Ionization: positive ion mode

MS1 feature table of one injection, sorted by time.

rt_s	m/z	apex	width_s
924	559.502	1.1e1	4
924	599.539	8.1e0	6
925	538.531	3.3e1	21
925	692.659	2.2e1	5
925	256.917	1.6e1	9
925	101.965	1.1e1	4
925	550.531	3.2e1	5
925	620.618	2.9e1	3
925	325.271	2.6e1	2
925	532.494	2.0e1	7
925	638.653	1.5e1	6
925	247.882	1.3e1	3
925	131.534	8.1e0	4
926	552.546	3.6e1	9
926	604.579	2.8e1	4
926	158.964	1.7e1	9
926	369.303	3.8e1	6
926	522.505	3.0e1	6
926	548.524	2.5e1	4
926	508.500	2.4e1	10
926	534.499	2.3e1	6
926	482.477	1.7e1	3
926	680.708	1.0e1	4
926	171.150	5.2e0	3
927	518.490	1.4e1	5
927	111.283	8.1e0	4
927	578.565	3.4e1	6
927	602.564	2.6e1	8
927	506.477	1.6e1	3
928	284.917	4.5e1	6
928	566.565	4.2e1	5
928	580.572	2.9e1	4
928	927.250	1.9e1	7
928	111.949	1.1e1	6
928	526.527	2.7e1	3
928	542.574	1.1e1	3
928	105.960	9.8e0	6
928	707.511	6.1e0	3
929	562.540	3.4e1	7
929	510.508	3.0e1	9
929	114.017	2.7e1	8
929	620.614	2.4e1	6
929	600.558	1.6e1	4
929	523.512	1.6e1	5
929	509.481	1.4e1	4
930	313.273	3.1e1	6
930	634.630	2.7e1	5
930	595.609	1.7e1	6
930	182.189	1.6e1	5
930	623.634	1.6e1	5
930	113.966	1.5e1	5
930	558.509	1.3e1	6
930	207.022	9.1e0	5
930	627.555	8.8e0	2
930	685.618	5.1e0	2
930	115.968	3.8e1	13
930	562.535	3.3e1	7
930	615.580	1.1e1	4
930	109.518	9.1e0	4
931	564.553	4.1e1	3
931	165.996	2.7e1	8
931	715.199	1.7e1	8
931	113.518	1.5e1	4
931	341.912	1.3e1	3
931	648.627	3.0e1	6
931	604.589	2.5e1	3
931	554.562	2.5e1	6
931	512.511	2.4e1	5
931	567.559	2.2e1	6
931	644.627	2.2e1	5
931	317.288	2.1e1	3
931	541.551	1.2e1	5
932	538.533	4.3e1	9
932	576.564	2.7e1	9
932	564.546	3.3e1	5
932	548.522	2.5e1	3
932	662.669	2.5e1	3
932	549.525	2.2e1	4
932	137.970	1.6e1	17
932	663.658	1.0e1	5
933	608.609	3.5e1	10
933	142.988	2.5e1	6
933	577.548	2.1e1	4
933	551.533	1.7e1	3
933	313.908	1.4e1	5
933	928.255	1.3e1	5
933	172.987	1.2e1	3
933	719.718	6.4e0	4
933	596.611	2.8e1	7
933	648.653	2.5e1	10
933	661.642	1.3e1	5
933	125.970	9.7e0	3
933	215.128	6.1e0	3
934	592.583	3.3e1	3
934	413.274	1.3e1	4
934	117.962	9.1e0	3
934	524.511	3.3e1	4
934	146.984	2.9e1	14
934	553.556	1.9e1	5
934	539.550	1.9e1	3
934	700.671	1.1e1	4
934	302.908	1.1e1	4
935	566.566	3.4e1	5
935	103.959	1.8e1	17
935	102.131	1.7e1	7
935	182.197	1.3e1	5
935	102.511	7.1e0	3
935	536.517	3.4e1	11
935	576.553	3.2e1	4
935	114.019	2.2e1	9
935	499.526	1.0e1	6
935	533.481	8.1e0	5
935	111.976	7.6e0	3
935	102.077	6.1e0	4
936	580.574	3.3e1	4
936	618.605	2.6e1	6
936	492.456	1.5e1	3
936	559.510	1.1e1	7
936	304.903	8.1e0	3
936	554.564	4.0e1	4
936	552.555	3.8e1	7
936	506.473	1.5e1	6
936	478.453	1.2e1	5
937	616.587	2.6e1	10
937	100.964	1.7e1	5
937	678.663	1.4e1	4
937	217.111	1.0e1	9
937	524.525	3.2e1	4
937	608.621	3.1e1	7
937	651.665	1.2e1	3
937	507.475	1.1e1	7
937	480.453	1.0e1	6
937	109.518	9.1e0	6
937	183.961	8.1e0	3
938	562.539	3.3e1	4
938	526.540	3.1e1	10
938	521.484	1.8e1	5
938	113.523	1.6e1	8
938	542.581	1.3e1	4
938	623.619	2.3e1	3
938	619.607	1.8e1	4
938	513.499	1.1e1	4
938	639.663	9.1e0	3
939	636.651	2.6e1	5
939	624.662	2.3e1	4
939	496.494	2.1e1	3
939	595.611	2.0e1	3
939	167.990	1.2e1	5
939	620.619	3.2e1	7
939	142.994	3.1e1	14
939	646.629	2.7e1	6
939	522.506	2.7e1	4
939	534.501	2.2e1	3
939	610.624	1.9e1	3
939	715.211	1.7e1	3
939	241.888	1.6e1	5
939	676.668	1.4e1	6
939	682.670	1.3e1	3
939	545.486	1.0e1	6
939	677.689	9.1e0	5
940	508.487	2.6e1	2
940	354.934	8.1e0	7
940	145.964	3.5e1	3
940	567.578	2.1e1	4
940	686.667	1.5e1	5
940	285.906	1.0e1	4
940	109.521	5.8e0	4
941	564.552	3.4e1	4
941	562.546	2.8e1	3
941	548.519	2.8e1	5
941	588.549	2.3e1	10
941	537.513	2.0e1	3
941	702.707	1.6e1	6
941	136.023	1.2e1	12
941	105.955	9.1e0	8
941	611.657	9.1e0	6
942	145.958	3.3e1	5
942	630.599	2.7e1	13
942	510.488	2.3e1	4
942	165.992	2.3e1	8
942	596.602	2.3e1	6
942	621.625	2.0e1	5
942	613.534	7.1e0	4
943	552.549	4.3e1	7
943	758.495	4.1e1	5
943	592.585	3.8e1	6
943	842.541	2.2e1	4
943	407.335	2.2e1	6
943	550.535	4.2e1	13
943	580.584	3.9e1	10
943	568.583	3.1e1	7
943	574.539	2.9e1	7
943	142.992	2.1e1	7
943	137.966	1.1e1	8
943	685.647	1.0e1	6
944	763.452	4.0e1	5
944	526.542	2.7e1	4
944	273.177	1.5e1	4
944	653.664	7.3e0	4
944	786.524	2.9e1	4
